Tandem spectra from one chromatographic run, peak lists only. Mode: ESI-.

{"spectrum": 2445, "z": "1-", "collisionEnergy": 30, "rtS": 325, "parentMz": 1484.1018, "mass_to_charge": [176.0315,177.9404,184.1911,279.2327,281.2484,304.2461,464.6936,487.3989,565.7147,583.3178,724.5264,951.2336,957.5382], "I": [0.10,0.10,0.10,1.00,0.14,0.50,0.10,0.10,0.11,0.10,0.56,0.11,0.11]}

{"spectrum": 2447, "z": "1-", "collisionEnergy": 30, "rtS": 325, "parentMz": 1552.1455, "mass_to_charge": [102.7342,172.1762,255.2327,304.2391,712.1805], "I": [0.21,0.27,0.40,1.00,0.29]}

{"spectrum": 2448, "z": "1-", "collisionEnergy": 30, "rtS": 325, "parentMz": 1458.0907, "mass_to_charge": [94.0805,211.0423,218.7920,253.2173,279.2328,304.2220,304.2614,433.8360,698.5128,713.7352], "I": [0.16,0.16,0.15,0.20,1.00,0.32,0.75,0.19,0.35,0.28]}

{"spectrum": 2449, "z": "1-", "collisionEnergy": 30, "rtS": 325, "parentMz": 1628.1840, "mass_to_charge": [76.2432,91.7212,105.3632,182.4176,281.2483,283.2651,303.2345,304.2511,324.0616,711.2123,833.0860], "I": [0.15,0.18,0.17,0.18,1.00,0.26,0.34,0.95,0.21,0.22,0.20]}

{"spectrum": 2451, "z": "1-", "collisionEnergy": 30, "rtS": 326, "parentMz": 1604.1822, "mass_to_charge": [82.3513,107.3047,170.4440,210.8224,255.2323,259.8491,281.2486,304.2558,464.1619,711.1202,744.5518,770.5673,925.6878,1195.0858,1385.1970], "I": [0.04,0.04,0.05,0.04,0.18,0.05,1.00,0.21,0.05,0.05,0.25,0.29,0.05,0.05,0.05]}

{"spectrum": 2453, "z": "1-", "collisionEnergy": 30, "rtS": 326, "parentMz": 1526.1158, "mass_to_charge": [71.8721,78.9580,80.7396,89.2341,111.5084,124.5620,124.6826,165.7909,255.2327,304.2325,305.2466,331.2640,365.2967,452.2828,693.0046,712.7333,766.5352,921.2144,1210.3668], "I": [0.03,0.04,0.03,0.03,0.03,0.03,0.03,0.03,0.45,0.16,0.04,1.00,0.03,0.05,0.03,0.05,0.60,0.03,0.04]}

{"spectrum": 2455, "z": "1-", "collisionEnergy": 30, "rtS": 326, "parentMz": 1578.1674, "mass_to_charge": [168.0419,255.2330,281.2486,281.2848,304.2484,480.3106,744.5561], "I": [0.02,0.45,1.00,0.02,0.06,0.02,0.65]}

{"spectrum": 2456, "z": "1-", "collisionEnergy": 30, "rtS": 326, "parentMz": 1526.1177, "mass_to_charge": [78.9579,81.7856,93.8098,99.2977,140.0110,164.1571,210.7150,255.2068,255.2319,256.2379,277.2694,304.2570,331.2637,332.2664,419.7264,424.7156,766.5398,767.5521,968.3970,1045.6700], "I": [0.07,0.05,0.05,0.05,0.06,0.06,0.05,0.07,0.49,0.07,0.07,0.20,1.00,0.33,0.05,0.06,0.34,0.39,0.06,0.06]}

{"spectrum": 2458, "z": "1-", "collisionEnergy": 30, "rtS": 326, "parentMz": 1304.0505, "mass_to_charge": [255.2336,304.2570,319.3092,331.2642,766.5428,773.1078], "I": [0.59,0.64,0.14,1.00,0.25,0.17]}

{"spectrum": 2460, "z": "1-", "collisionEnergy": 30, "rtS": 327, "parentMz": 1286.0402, "mass_to_charge": [203.9076,246.9207,297.9807,301.2177,303.2343,304.2365,713.9734,748.5291], "I": [0.10,0.11,0.12,0.16,1.00,0.59,0.22,0.84]}

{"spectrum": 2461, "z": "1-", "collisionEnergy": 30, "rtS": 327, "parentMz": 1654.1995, "mass_to_charge": [87.2926,100.8551,149.9481,153.3539,281.2484,283.2637,303.2336,304.2345,489.2769,711.0887,770.5688,792.6262,794.5629,1584.8234], "I": [0.13,0.13,0.13,0.17,1.00,0.20,0.55,0.59,0.13,0.19,0.28,0.15,0.51,0.15]}

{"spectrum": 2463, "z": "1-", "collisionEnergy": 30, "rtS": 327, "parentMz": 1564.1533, "mass_to_charge": [153.5509,255.2339,281.2485,304.2381,358.9346,744.5543,808.3203,1045.8751], "I": [0.07,0.50,1.00,0.36,0.08,0.57,0.07,0.07]}

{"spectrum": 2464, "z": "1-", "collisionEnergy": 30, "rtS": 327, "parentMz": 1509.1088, "mass_to_charge": [110.7149,117.8423,158.9154,301.2155,303.2339,304.2596,748.5363,749.5369,1331.9928], "I": [0.34,0.33,0.33,0.44,0.80,1.00,0.67,0.57,0.48]}

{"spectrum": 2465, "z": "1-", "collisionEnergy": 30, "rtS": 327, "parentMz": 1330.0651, "mass_to_charge": [198.2529,257.2787,281.2491,304.2585,331.2637,711.1138,729.5756,792.5539], "I": [0.06,0.06,0.51,0.18,1.00,0.10,0.06,0.48]}

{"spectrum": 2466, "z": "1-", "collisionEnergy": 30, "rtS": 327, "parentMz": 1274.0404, "mass_to_charge": [78.9282,218.0264,277.1380,303.2327,304.2539,711.0270,736.5325], "I": [0.07,0.07,0.08,1.00,0.31,0.12,0.85]}

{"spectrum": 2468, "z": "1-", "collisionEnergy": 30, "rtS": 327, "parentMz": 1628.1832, "mass_to_charge": [78.8925,98.2013,106.3091,155.1734,255.2328,281.2494,282.8723,283.2643,303.2322,304.2492,744.5524,794.5687,1432.3767], "I": [0.07,0.07,0.08,0.07,0.39,1.00,0.08,0.46,0.65,0.42,0.61,0.61,0.09]}

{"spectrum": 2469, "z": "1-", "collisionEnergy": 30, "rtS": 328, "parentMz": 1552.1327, "mass_to_charge": [84.2051,92.4509,111.0814,148.6648,149.5289,219.2519,244.9100,255.2322,255.3904,281.2480,304.2293,304.2665,305.2484,331.2643,766.5345,792.5548,1304.9951], "I": [0.08,0.09,0.09,0.09,0.08,0.10,0.10,0.18,0.10,0.78,0.21,0.19,0.33,1.00,0.18,0.39,0.12]}

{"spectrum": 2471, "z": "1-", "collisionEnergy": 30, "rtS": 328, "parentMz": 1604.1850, "mass_to_charge": [82.9195,83.3894,132.6380,152.5467,191.9230,235.2168,245.8208,255.2330,281.2486,282.2529,304.2621,329.3229,342.6543,408.1256,410.0590,455.0569,711.1311,721.5613,744.5568,745.5612,770.5687,771.5756,903.9946], "I": [0.02,0.02,0.02,0.02,0.02,0.02,0.03,0.21,1.00,0.28,0.05,0.02,0.02,0.02,0.02,0.02,0.03,0.02,0.25,0.16,0.17,0.16,0.03]}

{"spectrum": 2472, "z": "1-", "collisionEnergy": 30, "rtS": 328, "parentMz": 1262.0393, "mass_to_charge": [203.0686,279.2331,304.2393,305.2482,600.2968,711.1241,724.5264,1201.5643], "I": [0.08,1.00,0.30,0.22,0.07,0.08,0.52,0.08]}

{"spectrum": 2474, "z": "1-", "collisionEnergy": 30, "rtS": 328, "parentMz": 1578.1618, "mass_to_charge": [78.9576,140.0110,142.3736,153.3512,160.3060,198.9670,237.1341,255.2336,281.2485,304.2305,304.2668,305.2455,331.2638,370.0648,526.8504,744.5538,792.5559,860.0801,890.8927,951.5563,1302.6068,1417.4061], "I": [0.08,0.06,0.05,0.05,0.04,0.05,0.04,0.26,1.00,0.17,0.09,0.07,0.70,0.05,0.04,0.34,0.33,0.05,0.04,0.05,0.05,0.05]}

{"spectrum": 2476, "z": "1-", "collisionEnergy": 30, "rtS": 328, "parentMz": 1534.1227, "mass_to_charge": [78.3078,244.6118,264.9295,279.9781,283.3326,303.2313,304.2436,329.2475,590.8024,713.6384,748.5277,749.5324,1153.9821,1210.2643], "I": [0.13,0.14,0.14,0.15,0.14,0.17,1.00,0.27,0.14,0.25,0.63,0.60,0.16,0.16]}

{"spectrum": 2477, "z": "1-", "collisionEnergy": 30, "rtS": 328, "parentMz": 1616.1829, "mass_to_charge": [71.0613,86.5005,101.0015,181.5882,281.2485,304.2389,304.2753,416.6776,495.8064,555.0045,711.1472,770.5721,1141.5690,1291.0325], "I": [0.07,0.10,0.09,0.08,1.00,0.45,0.08,0.09,0.10,0.10,0.12,0.19,0.10,0.09]}

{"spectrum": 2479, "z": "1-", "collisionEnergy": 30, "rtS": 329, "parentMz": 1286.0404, "mass_to_charge": [78.9577,126.9439,140.0107,162.1784,196.0388,285.2596,301.2188,303.2325,304.2364,329.2486,418.2734,436.2844,711.1888,748.5276,807.4099,1055.6052], "I": [0.07,0.04,0.05,0.04,0.08,0.22,0.21,0.46,0.16,0.83,0.05,0.23,0.08,1.00,0.04,0.04]}

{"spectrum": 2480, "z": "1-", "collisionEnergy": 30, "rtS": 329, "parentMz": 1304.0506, "mass_to_charge": [196.0385,201.8600,281.2486,288.1308,304.2588,305.2086,305.2485,331.2652,478.2989,711.0582,766.5370], "I": [0.03,0.02,0.51,0.02,0.09,0.03,1.00,0.08,0.04,0.03,0.50]}

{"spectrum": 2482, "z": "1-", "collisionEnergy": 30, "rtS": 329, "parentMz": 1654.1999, "mass_to_charge": [82.3334,83.1605,134.6090,138.1159,145.1644,178.8090,195.4306,253.8132,281.2481,283.2637,303.2344,304.2449,354.2552,770.5731,794.5741], "I": [0.06,0.07,0.07,0.07,0.06,0.07,0.06,0.06,1.00,0.24,0.49,0.35,0.07,0.25,0.47]}

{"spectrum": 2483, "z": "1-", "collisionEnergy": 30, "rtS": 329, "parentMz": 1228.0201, "mass_to_charge": [190.1151,225.2285,255.2334,304.2632,391.8729,690.5129], "I": [0.04,0.04,1.00,0.09,0.05,0.52]}

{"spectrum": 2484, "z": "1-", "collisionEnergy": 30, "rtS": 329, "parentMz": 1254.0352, "mass_to_charge": [174.8934,255.2329,281.2487,304.2564,425.0642,714.0018,716.5271,739.4354,828.9359], "I": [0.07,0.85,1.00,0.34,0.06,0.11,0.79,0.07,0.06]}

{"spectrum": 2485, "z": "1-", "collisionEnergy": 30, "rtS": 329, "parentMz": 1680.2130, "mass_to_charge": [107.4398,120.0038,125.9129,201.4501,281.2486,303.2318,304.2465,366.1749,711.1577,770.5719,820.5704,860.2919,1414.8022,1550.2926], "I": [0.18,0.17,0.21,0.21,1.00,0.21,0.97,0.20,0.19,0.36,0.20,0.19,0.25,0.25]}

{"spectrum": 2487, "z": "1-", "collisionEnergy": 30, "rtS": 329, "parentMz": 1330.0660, "mass_to_charge": [281.2483,304.2250,304.2641,331.2643,331.3063,792.5573], "I": [0.64,0.07,0.10,1.00,0.05,0.52]}

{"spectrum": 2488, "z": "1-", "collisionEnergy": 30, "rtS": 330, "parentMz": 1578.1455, "mass_to_charge": [212.7954,253.4623,255.2323,281.2482,304.2372,331.2634,711.0823,792.5541,1055.0049], "I": [0.05,0.06,0.07,0.65,0.22,1.00,0.09,0.41,0.06]}

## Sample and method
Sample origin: Homo sapiens
Mass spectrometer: Thermo Q Exactive HF hybrid Orbitrap
This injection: genotype: HADHA mutant; treatment: fatty acid supplementation; mass range: highmz; material: iPSC-derived cardiomyocytes; time: 12 days; method: reversed phase C18, negative mode
Data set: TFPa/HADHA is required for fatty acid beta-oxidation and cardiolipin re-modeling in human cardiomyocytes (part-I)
